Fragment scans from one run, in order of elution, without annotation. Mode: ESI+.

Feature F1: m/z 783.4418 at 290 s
strong (>30%): 341.100 343.223 385.233 403.246 404.250 422.156 424.154
medium (5-30%): 261.177 327.234 343.098 344.099 386.237 401.228 423.159

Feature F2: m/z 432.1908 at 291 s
strong (>30%): 352.231 353.236
medium (5-30%): 123.121 140.049 199.112 211.063 263.125 304.161 324.201 354.235 385.173
weak (<5%): 105.069 214.189 429.176

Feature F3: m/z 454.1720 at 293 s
strong (>30%): 106.088 142.072 162.061 170.961 179.079 180.085 183.115 257.036 325.212 352.231 353.237 393.049 415.278 452.189

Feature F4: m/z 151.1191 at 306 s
strong (>30%): 120.083 134.098 135.107
medium (5-30%): 95.086 97.067 106.061 121.064 122.097 132.076 136.109 149.017

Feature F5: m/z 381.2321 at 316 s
strong (>30%): 165.088 193.112 263.198 301.213 315.226 333.242 349.240 363.252 379.280
medium (5-30%): 133.089 185.110 334.242 343.051 350.234

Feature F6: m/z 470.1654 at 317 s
strong (>30%): 290.214 336.253 337.255 358.230
medium (5-30%): 147.119 182.158 183.077 233.147 242.006 342.252 367.738 387.151 390.206 452.487

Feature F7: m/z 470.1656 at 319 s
strong (>30%): 336.252 358.234
medium (5-30%): 165.128 182.150 182.154 290.209 291.220 308.221 316.192 337.257 338.256
weak (<5%): 145.098 183.153 410.237

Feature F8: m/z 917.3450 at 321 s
strong (>30%): 336.255 470.202 472.198
medium (5-30%): 204.108 358.232 456.878 471.199 509.316 523.307 576.071 600.092 755.319 789.983 872.973

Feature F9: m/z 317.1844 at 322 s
strong (>30%): 315.226
medium (5-30%): 105.070 159.009 175.116 221.122 221.156 241.131 253.202 259.165 281.246 292.139 305.145 315.159 315.196

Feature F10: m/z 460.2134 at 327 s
strong (>30%): 169.047 174.084 187.050 198.115 230.128 233.925 253.105 268.166 310.173 369.177 376.220 441.271 442.162 443.351

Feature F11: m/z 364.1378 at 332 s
strong (>30%): 90.975 119.084 127.078 135.002 143.088 145.104 160.116 221.018 241.127 244.152 273.080 273.146 299.167 342.174

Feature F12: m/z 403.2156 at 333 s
strong (>30%): 299.199 303.192 343.224
medium (5-30%): 249.147 300.199 325.208 327.226 344.227 358.195 371.221 385.238 386.235 401.228 401.258

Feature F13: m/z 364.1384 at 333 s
strong (>30%): 109.105 158.114 177.126 204.085 208.143 218.151 277.208 285.185 305.245 315.217 331.117 342.767 344.190 361.241

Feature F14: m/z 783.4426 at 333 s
strong (>30%): 403.245 404.247
medium (5-30%): 299.204 300.201 303.194 304.196 312.201 327.229 328.238 329.223 330.973 336.267 343.226 443.195

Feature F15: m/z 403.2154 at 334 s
strong (>30%): 299.198 300.207 303.194 304.195 343.225 386.242
medium (5-30%): 285.221 325.216 327.191 327.225 344.232 359.192 385.241 401.231

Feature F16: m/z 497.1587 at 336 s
strong (>30%): 208.121 246.132 278.104 385.228 448.215
medium (5-30%): 153.054 194.098 197.095 222.188 263.154 264.140 331.886 449.222 450.212

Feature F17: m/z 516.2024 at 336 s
strong (>30%): 336.254
medium (5-30%): 113.095 117.018 152.111 213.168 225.104 229.206 264.174 275.067 380.137 388.084 403.228 404.275 483.319

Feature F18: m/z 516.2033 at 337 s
strong (>30%): 336.254 404.281
medium (5-30%): 113.097 126.092 220.132 263.158 264.153 308.228 337.257 348.192 382.296 385.238 392.220 514.321

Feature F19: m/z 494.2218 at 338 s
strong (>30%): 385.230 448.219
medium (5-30%): 121.105 134.097 135.120 165.124 246.130 263.161 264.143 278.103 368.227 386.220 449.219 450.219

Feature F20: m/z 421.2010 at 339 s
strong (>30%): 147.982 183.077 199.078 206.132 222.125 230.122 275.192 282.083 291.078 318.150 321.162 333.170 342.178 418.230

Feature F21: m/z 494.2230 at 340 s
strong (>30%): 448.218 449.219
medium (5-30%): 163.112 164.114 246.130 263.157 276.199 278.109 320.094 368.222 416.229 450.212 451.177 451.224

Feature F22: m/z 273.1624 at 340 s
strong (>30%): 131.081 141.009 148.045 161.105 187.151 191.143 198.132 199.116 210.161 229.086 249.190 255.123 270.313 271.105

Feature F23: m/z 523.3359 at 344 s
strong (>30%): 273.183 520.203 521.198
medium (5-30%): 130.087 131.083 221.118 251.198 274.186 277.187 277.218 291.190 292.228 332.211 459.241

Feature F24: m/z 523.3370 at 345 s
strong (>30%): 273.182 520.203 521.205
medium (5-30%): 213.110 274.185 275.189 291.191 292.196 311.165 314.219 440.217 443.203 472.216 502.995

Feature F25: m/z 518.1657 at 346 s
strong (>30%): 438.209 439.212 516.241
medium (5-30%): 175.093 254.085 265.177 330.201 336.259 337.257 344.218 356.136 358.237 382.299 440.205

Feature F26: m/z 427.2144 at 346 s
strong (>30%): 367.225
medium (5-30%): 368.227 369.229
weak (<5%): 109.097 167.107 183.120 210.160 211.153 285.221 307.204 307.868 367.310 425.231 425.296

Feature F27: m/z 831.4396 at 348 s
strong (>30%): 367.225 427.246
medium (5-30%): 368.227 369.229 428.248 429.254
weak (<5%): 200.962 279.106 307.203 308.208 383.201 445.252 696.116

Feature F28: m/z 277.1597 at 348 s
strong (>30%): 128.060 159.079 159.118 179.108 183.116 191.143 201.123 221.119 235.170 257.185 259.166 275.117 275.196
medium (5-30%): 135.113

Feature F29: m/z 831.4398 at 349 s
strong (>30%): 367.225 427.246 428.248
medium (5-30%): 368.227 429.251
weak (<5%): 307.199

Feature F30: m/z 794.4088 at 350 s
strong (>30%): 158.960 291.173 324.185 367.221 389.226 394.256 414.268 427.245 483.173 609.293 722.401 723.403 724.420 792.396

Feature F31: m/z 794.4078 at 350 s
strong (>30%): 111.044 291.258 367.219 368.223 391.201 396.900 427.242 428.247 474.917 643.372 722.405 723.405 724.437 749.843

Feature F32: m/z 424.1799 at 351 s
strong (>30%): 367.225
medium (5-30%): 178.067 307.202 368.229
weak (<5%): 109.100 133.100 135.128 190.173 229.157 285.221 316.150 356.189 399.874 422.296

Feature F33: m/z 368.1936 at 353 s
strong (>30%): 147.119 169.101 189.075 195.091 219.138 245.183 299.158 303.014 303.236 326.051 326.126 328.167 365.142 366.138

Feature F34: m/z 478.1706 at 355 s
strong (>30%): 145.104 344.257 345.263 366.241
medium (5-30%): 105.066 130.081 147.112 151.118 171.120 174.088 220.077 230.193 262.219 367.241

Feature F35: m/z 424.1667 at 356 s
strong (>30%): 367.226
medium (5-30%): 161.131 182.066 215.180 225.163 285.219 307.201 368.229
weak (<5%): 135.125 145.100 159.119 173.101 386.017 404.959

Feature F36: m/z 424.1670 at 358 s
strong (>30%): 367.225
medium (5-30%): 285.222 307.202 368.229
weak (<5%): 107.087 119.085 133.103 147.120 157.102 178.072 187.145 225.164 267.215 286.227

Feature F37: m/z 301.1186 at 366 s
strong (>30%): 105.067 119.089 153.125 157.105 159.076 199.147 223.078 245.080 258.249 260.108 283.174 285.221 299.135 299.188

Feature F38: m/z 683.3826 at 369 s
strong (>30%): 139.109 177.107 239.105 248.206 277.146 287.144 301.136 335.132 353.240 445.258 680.478 681.334 681.381 681.814

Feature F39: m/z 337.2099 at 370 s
strong (>30%): 149.094 194.129 319.224 335.125
medium (5-30%): 125.096 151.067 195.111 209.118 263.163 264.167 275.132 279.226 296.263 314.134

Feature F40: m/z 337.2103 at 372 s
strong (>30%): 149.093 194.128 235.132 319.224
medium (5-30%): 150.100 167.102 195.132 209.114 223.129 249.147 263.163 320.228 335.125 335.220

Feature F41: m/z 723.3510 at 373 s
strong (>30%): 301.141 325.210 367.225 445.259
medium (5-30%): 283.171 297.114 303.187 332.186 368.224 381.270 385.234 427.247 428.252 446.256

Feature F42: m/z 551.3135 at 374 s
strong (>30%): 109.063 187.143 196.994 273.175 274.146 286.221 295.925 301.142 302.150 461.204 467.248 479.263 481.282 535.239

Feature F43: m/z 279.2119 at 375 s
strong (>30%): 149.023
medium (5-30%): 105.074 122.033 133.100 150.026 151.119 153.127 161.125 163.106 165.124 165.170 167.150 233.235 277.211

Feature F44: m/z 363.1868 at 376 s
strong (>30%): 110.069 138.069 147.117 185.088 203.114 216.062 245.185 271.203 276.211 290.719 319.227 326.137 335.247 361.230

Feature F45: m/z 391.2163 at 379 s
strong (>30%): 137.096 149.023 164.081 178.070 192.074 204.082 245.148 267.152 293.176 313.052 333.192 372.211 388.269 389.319

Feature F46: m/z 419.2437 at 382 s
strong (>30%): 149.023 165.097 179.091 219.094 219.206 254.072 271.964 276.137 286.231 293.142 310.923 357.196 359.218 362.200

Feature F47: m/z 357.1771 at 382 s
strong (>30%): 131.007 151.041 187.110 188.076 203.072 217.086 227.960 235.092 294.247 317.217 325.214 341.205 342.209 355.208

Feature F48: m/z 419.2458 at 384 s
strong (>30%): 175.067 180.080 187.075 216.062 219.105 250.098 262.142 269.126 274.235 337.242 360.872 385.241 399.286 417.200

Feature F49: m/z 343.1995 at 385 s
strong (>30%): 141.091 151.147 183.090 202.156 212.072 241.201 286.310 291.217 305.210 317.684 341.208 341.244 341.276
medium (5-30%): 242.086

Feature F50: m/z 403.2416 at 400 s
strong (>30%): 154.065 205.979 221.074 315.165 325.214 327.222 342.211 377.944 383.301 387.181 400.392 401.235
medium (5-30%): 241.193 271.160

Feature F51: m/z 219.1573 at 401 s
strong (>30%): 107.049
medium (5-30%): 108.048 121.064 135.118 144.104 154.040 167.107 217.104

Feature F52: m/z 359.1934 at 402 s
strong (>30%): 231.136 272.175 313.177
medium (5-30%): 192.108 206.127 232.141 235.132 245.151 271.169 273.177 279.198 289.175 314.174 341.205

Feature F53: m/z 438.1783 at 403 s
strong (>30%): 124.083 135.086 150.097 164.116 198.050 199.113 217.019 235.147 271.219 297.110 359.218 362.184 379.217 416.299

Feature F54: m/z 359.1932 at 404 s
strong (>30%): 231.136 272.176 313.177
medium (5-30%): 138.062 192.118 209.111 232.142 237.165 247.130 271.167 274.183 314.182 342.207 357.201

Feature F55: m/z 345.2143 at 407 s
strong (>30%): 95.086 99.074 161.135 194.947 223.132 233.190 240.239 251.203 273.149 286.310 311.256 329.195 330.192 343.223

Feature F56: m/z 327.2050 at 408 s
strong (>30%): 123.124 137.012 143.086 151.939 157.102 171.987 187.159 247.171 249.148 266.262 278.924 285.277 286.144 325.216

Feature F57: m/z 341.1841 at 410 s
strong (>30%): 113.059 149.063 163.117 182.002 192.107 245.092 261.984 277.205 301.145 321.243 323.236 339.172 339.197 339.268

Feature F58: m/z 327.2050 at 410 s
strong (>30%): 119.084 122.020 146.107 189.014 199.152 201.128 265.162 271.167 286.309 287.309 299.168 312.095 316.203 325.212

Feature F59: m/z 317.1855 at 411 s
strong (>30%): 106.077 135.085 149.094 155.086 171.116 175.115 177.130 179.101 237.160 255.180 273.188 301.214 315.159 315.226

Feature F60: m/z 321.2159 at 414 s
strong (>30%): 137.059 227.175 249.185 277.182 278.182 301.219
medium (5-30%): 137.093 161.092 173.137 185.096 189.129 208.020 273.185 319.232

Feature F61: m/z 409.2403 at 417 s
strong (>30%): 100.083 135.005 143.100 218.126 229.079 234.135 247.121 264.094 327.187 335.145 349.176 375.257 393.293 406.216

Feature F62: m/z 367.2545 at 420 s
strong (>30%): 128.064 132.085 158.049 170.909 193.123 220.873 251.020 288.325 305.102 305.248 325.203 326.223 327.230 333.281

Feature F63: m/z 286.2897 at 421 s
strong (>30%): 284.331
medium (5-30%): 109.065 119.967 131.090 147.117 158.151 158.976 160.991 202.188 223.025 227.096 236.871 240.877 284.296

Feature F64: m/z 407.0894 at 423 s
strong (>30%): 119.084 131.090 137.098 327.192 327.230 330.249 341.210 355.037 371.250 391.988 404.244 405.204 405.263 405.324

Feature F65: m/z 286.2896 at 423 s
strong (>30%): 58.018 121.018 151.103 171.114 172.092 191.181 205.126 229.106 229.196 269.257 273.014 283.155 284.296 284.332

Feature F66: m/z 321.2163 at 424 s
strong (>30%): 319.221
medium (5-30%): 109.094 121.105 129.086 136.121 141.096 147.115 157.101 159.118 184.890 263.193 277.215 280.048 319.267

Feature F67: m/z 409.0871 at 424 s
strong (>30%): 407.120
medium (5-30%): 136.121 177.089 197.139 228.095 241.164 247.124 252.027 276.937 301.053 303.152 406.261 407.216 407.262

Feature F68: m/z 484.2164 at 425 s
strong (>30%): 143.081 149.024 161.135 176.100 223.152 234.147 243.140 269.195 311.203 342.222 370.187 481.264 481.276 482.207

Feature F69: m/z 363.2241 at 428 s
strong (>30%): 319.205 320.208 361.232
medium (5-30%): 135.081 147.049 153.054 160.885 173.124 174.149 179.106 283.201 351.238 360.361 361.126

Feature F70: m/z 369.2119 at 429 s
strong (>30%): 147.119 157.092 179.178 180.154 187.116 226.124 227.143 309.178 322.180 325.223 327.240 340.198 350.210 367.223

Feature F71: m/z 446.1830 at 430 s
strong (>30%): 59.994 132.089 148.937 153.029 197.049 205.060 209.129 253.114 341.011 421.180 433.154 443.314 444.330 444.376

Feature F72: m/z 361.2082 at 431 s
strong (>30%): 131.087 226.951 309.811 337.205 359.127 359.173 359.217
medium (5-30%): 121.079 157.095 173.018 272.193 272.928 319.200 341.208

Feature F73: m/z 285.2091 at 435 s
strong (>30%): 111.082 124.079 131.086 135.119 161.062 207.212 216.911 229.203 239.201 245.152 247.240 258.294 269.153 283.164

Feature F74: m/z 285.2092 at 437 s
strong (>30%): 90.966 102.091 133.130 134.926 137.094 141.953 202.109 212.234 216.059 227.129 269.153 269.228 269.897 283.123

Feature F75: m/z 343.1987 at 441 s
strong (>30%): 113.969 131.083 147.082 161.098 163.119 189.130 199.113 205.123 231.147 261.190 286.180 299.193 320.097 341.212

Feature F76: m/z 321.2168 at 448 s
strong (>30%): 177.128 319.224
medium (5-30%): 133.103 135.119 141.093 149.096 151.114 159.115 161.095 181.158 257.188 275.200 277.182 303.231

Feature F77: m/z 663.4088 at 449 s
strong (>30%): 343.224
medium (5-30%): 321.241 344.228 361.238
weak (<5%): 271.141 326.900 344.294 345.228 346.230 362.241 363.250 376.214 595.413 661.445

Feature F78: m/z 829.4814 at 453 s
strong (>30%): 177.091 189.090 245.148 257.151 277.146 327.196 345.205
medium (5-30%): 192.077 258.159 343.227 345.236 368.226 446.249 545.300

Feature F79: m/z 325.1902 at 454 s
strong (>30%): 323.192 323.258
medium (5-30%): 97.098 129.107 159.114 189.168 236.130 267.181 277.216 279.266 281.226 289.255 305.227 311.183

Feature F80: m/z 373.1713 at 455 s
strong (>30%): 105.953 111.082 144.982 162.984 207.175 291.180 309.164 309.229 319.229 323.258 335.163 371.161 371.254
medium (5-30%): 259.206

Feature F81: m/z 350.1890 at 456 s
strong (>30%): 276.180 304.173 305.176
medium (5-30%): 127.046 138.036 165.076 178.066 205.121 225.121 280.134 285.176 306.167 309.173 322.182

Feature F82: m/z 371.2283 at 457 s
strong (>30%): 131.968 144.979 163.177 201.086 206.036 207.129 248.166 251.096 309.059 309.220 310.225 333.141 339.672 369.181

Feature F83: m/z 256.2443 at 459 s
strong (>30%): 135.116 142.121 146.071 147.059 149.134 167.145 173.161 178.960 188.034 189.165 199.152 210.163 236.295

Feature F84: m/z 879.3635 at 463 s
strong (>30%): 392.221 438.223 781.418 799.433
medium (5-30%): 162.953 187.113 211.142 219.110 364.258 371.255 398.215 801.436 803.428 877.412

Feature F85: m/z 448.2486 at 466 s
strong (>30%): 445.220
medium (5-30%): 121.103 128.062 134.097 139.003 211.064 253.184 281.101 320.282 371.253 399.282 429.370 445.286 446.229

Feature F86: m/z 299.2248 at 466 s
strong (>30%): 181.002 193.192 211.154 217.119 219.207 220.885 253.212 257.144 257.253 258.275 275.257 285.192 297.179 297.223

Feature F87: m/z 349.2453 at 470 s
strong (>30%): 347.255
medium (5-30%): 109.067 147.109 169.033 175.109 177.070 199.011 211.073 222.129 239.173 313.137 329.153 329.245 347.318

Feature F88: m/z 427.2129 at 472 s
strong (>30%): 147.119 167.035 167.102 226.950 301.140 311.187 345.244 346.247 349.072 349.274 364.148 371.198 424.765 425.251

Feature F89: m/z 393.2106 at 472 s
strong (>30%): 149.023 167.036 167.091 176.119 189.129 219.094 237.064 297.148 306.149 308.142 317.213 335.218 378.192 391.278

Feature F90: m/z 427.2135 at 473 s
strong (>30%): 105.068 171.120 226.949 228.141 301.142 314.843 325.225 345.240 346.240 347.278 349.271 362.935 369.204 369.236

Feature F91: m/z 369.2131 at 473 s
strong (>30%): 109.065 115.055 221.130 253.165 299.195 348.185 367.229
medium (5-30%): 156.092 161.090 178.976 211.114 247.155 275.209 308.140

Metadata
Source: Cyanobacteria
Mass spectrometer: maXis
Preparation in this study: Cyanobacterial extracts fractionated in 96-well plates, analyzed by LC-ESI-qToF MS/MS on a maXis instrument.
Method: LC-ESI-qToF MS/MS, maXis
Title: Cyanobacteria
